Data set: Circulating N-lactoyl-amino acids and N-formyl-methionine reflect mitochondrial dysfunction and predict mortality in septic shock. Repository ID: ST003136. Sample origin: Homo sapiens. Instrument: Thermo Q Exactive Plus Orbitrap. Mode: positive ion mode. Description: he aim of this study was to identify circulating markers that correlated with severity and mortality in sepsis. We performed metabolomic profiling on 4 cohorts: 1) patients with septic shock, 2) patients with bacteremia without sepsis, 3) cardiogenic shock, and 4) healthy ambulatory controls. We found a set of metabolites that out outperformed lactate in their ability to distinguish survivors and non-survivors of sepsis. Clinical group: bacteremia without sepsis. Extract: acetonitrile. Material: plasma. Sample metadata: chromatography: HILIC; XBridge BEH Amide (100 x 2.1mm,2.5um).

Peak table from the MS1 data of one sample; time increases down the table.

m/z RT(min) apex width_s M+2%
84.618 1.62 9.3e4 13 -
85.027 1.62 8.1e4 5 -
813.680 1.64 7.6e5 7 -
480.344 1.64 7.2e5 6 -
904.588 1.64 5.1e5 5 -
627.534 1.64 5.1e5 5 -
394.295 1.64 3.6e5 5 -
396.310 1.64 2.6e5 5 -
799.667 1.64 2.2e5 6 -
844.653 1.64 2.1e5 6 -
157.083 1.64 1.8e5 7 -
582.245 1.64 1.5e5 8 -
365.232 1.64 1.4e5 14 -
178.086 1.64 1.1e5 8 -
570.356 1.66 4.0e5 6 -
392.279 1.66 3.3e5 6 -
179.127 1.66 2.7e5 14 -
548.371 1.66 2.0e5 5 -
300.134 1.66 1.5e5 28 -
221.092 1.66 1.2e5 17 -
201.159 1.66 9.8e4 8 -
156.102 1.66 8.3e4 13 -
285.123 1.68 3.4e5 22 -
104.106 1.68 1.7e5 8 -
506.361 1.68 1.1e5 7 -
214.089 1.68 4.6e4 8 -
242.154 1.70 4.6e5 5 -
773.331 1.70 2.7e5 8 -
118.065 1.70 2.0e5 35 -
182.081 1.70 8.1e4 9 -
139.058 1.70 6.7e4 11 -
219.076 1.70 4.9e4 9 -
359.134 1.72 7.3e5 6 -
132.044 1.72 6.8e5 8 -
508.376 1.72 4.6e5 5 -
104.107 1.72 4.3e5 5 -
302.117 1.72 3.5e5 6 -
366.263 1.72 3.4e5 5 -
724.311 1.72 2.2e5 7 -
508.339 1.72 2.2e5 6 -
